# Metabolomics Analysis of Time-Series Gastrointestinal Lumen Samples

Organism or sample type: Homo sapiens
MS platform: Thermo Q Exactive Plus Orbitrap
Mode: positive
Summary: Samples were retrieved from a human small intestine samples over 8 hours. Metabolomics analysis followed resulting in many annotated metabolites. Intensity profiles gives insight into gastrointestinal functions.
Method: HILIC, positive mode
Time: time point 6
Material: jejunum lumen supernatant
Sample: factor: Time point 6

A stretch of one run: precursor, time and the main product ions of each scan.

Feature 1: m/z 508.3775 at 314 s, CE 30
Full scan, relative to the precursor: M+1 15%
strong (>30%): 59.0608
medium (5-30%): 454.3324

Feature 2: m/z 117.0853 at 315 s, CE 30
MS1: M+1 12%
strong (>30%): 117.0853
medium (5-30%): 89.0903
weak (<5%): 75.0636 107.1008

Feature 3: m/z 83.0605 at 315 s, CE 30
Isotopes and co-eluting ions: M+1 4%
strong (>30%): 83.0605
weak (<5%): 56.0499

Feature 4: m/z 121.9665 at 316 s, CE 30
strong (>30%): 79.0544 81.0701

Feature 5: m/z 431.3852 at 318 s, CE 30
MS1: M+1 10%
strong (>30%): 81.0703 95.0854 123.0452 335.2025

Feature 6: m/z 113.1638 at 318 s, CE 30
strong (>30%): 113.1637
medium (5-30%): 69.1375
weak (<5%): 66.1156 70.0653 96.0812

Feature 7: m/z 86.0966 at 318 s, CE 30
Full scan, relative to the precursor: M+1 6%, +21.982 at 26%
strong (>30%): 86.0966
medium (5-30%): 69.0701

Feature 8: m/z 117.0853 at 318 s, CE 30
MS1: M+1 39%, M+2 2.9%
strong (>30%): 117.0853
medium (5-30%): 89.0903
weak (<5%): 55.9156 107.1011

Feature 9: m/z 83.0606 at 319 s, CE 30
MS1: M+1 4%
strong (>30%): 83.0606
weak (<5%): 56.0499

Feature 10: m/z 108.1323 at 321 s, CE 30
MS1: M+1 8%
strong (>30%): 108.1323
medium (5-30%): 60.0811 61.0874
weak (<5%): 58.0655

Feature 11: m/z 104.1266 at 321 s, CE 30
strong (>30%): 60.0811
medium (5-30%): 58.0655
weak (<5%): 59.0732

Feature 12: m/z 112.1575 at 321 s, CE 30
strong (>30%): 69.0449 95.0243
weak (<5%): 94.0403

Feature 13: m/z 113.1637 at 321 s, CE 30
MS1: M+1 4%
strong (>30%): 113.1637
medium (5-30%): 69.1375

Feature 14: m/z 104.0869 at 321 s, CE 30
strong (>30%): 60.0811
medium (5-30%): 58.0655

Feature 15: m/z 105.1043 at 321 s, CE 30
strong (>30%): 60.0811 61.0844
medium (5-30%): 58.0653 59.0689

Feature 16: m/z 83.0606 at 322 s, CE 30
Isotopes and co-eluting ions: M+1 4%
strong (>30%): 83.0605
weak (<5%): 56.0499

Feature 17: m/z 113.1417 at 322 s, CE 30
strong (>30%): 69.1375
medium (5-30%): 66.1156

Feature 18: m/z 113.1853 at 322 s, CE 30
strong (>30%): 69.1375
weak (<5%): 66.1156

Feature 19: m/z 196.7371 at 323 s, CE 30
strong (>30%): 67.0544 81.0701 84.0446 95.0855

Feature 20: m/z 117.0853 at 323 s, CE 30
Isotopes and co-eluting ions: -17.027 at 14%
strong (>30%): 117.0853
medium (5-30%): 89.0905
weak (<5%): 56.9236 72.0445 75.9831 96.9402 115.0134

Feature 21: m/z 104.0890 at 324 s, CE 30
strong (>30%): 60.0811
medium (5-30%): 58.0655
weak (<5%): 59.0733 104.0861

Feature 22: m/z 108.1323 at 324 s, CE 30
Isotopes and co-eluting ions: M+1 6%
strong (>30%): 108.1323
medium (5-30%): 60.0811 61.0873
weak (<5%): 58.0654 59.0733

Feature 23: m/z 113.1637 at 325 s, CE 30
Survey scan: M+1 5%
strong (>30%): 113.1637
medium (5-30%): 69.1375
weak (<5%): 66.1156

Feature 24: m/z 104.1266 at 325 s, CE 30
strong (>30%): 60.0811
medium (5-30%): 58.0655
weak (<5%): 59.0733

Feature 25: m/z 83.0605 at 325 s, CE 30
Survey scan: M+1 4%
strong (>30%): 83.0605
weak (<5%): 56.0499

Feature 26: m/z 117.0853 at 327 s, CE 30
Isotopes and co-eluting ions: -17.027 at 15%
strong (>30%): 117.0852
medium (5-30%): 73.5866 105.5362

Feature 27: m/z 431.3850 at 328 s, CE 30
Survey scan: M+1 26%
strong (>30%): 101.0358 162.9980 197.7985 198.0677 198.2555 304.1758 330.9930 366.9005

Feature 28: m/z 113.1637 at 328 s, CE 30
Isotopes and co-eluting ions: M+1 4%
strong (>30%): 70.0653 96.0808

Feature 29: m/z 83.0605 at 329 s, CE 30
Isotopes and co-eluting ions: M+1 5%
strong (>30%): 83.0606
weak (<5%): 56.0499

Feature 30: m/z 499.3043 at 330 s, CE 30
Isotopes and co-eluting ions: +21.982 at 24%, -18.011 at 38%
strong (>30%): 327.2903
medium (5-30%): 57.0703 71.0858 85.1014 98.9844 155.0111 463.2831
weak (<5%): 81.0701 95.0855 173.0211
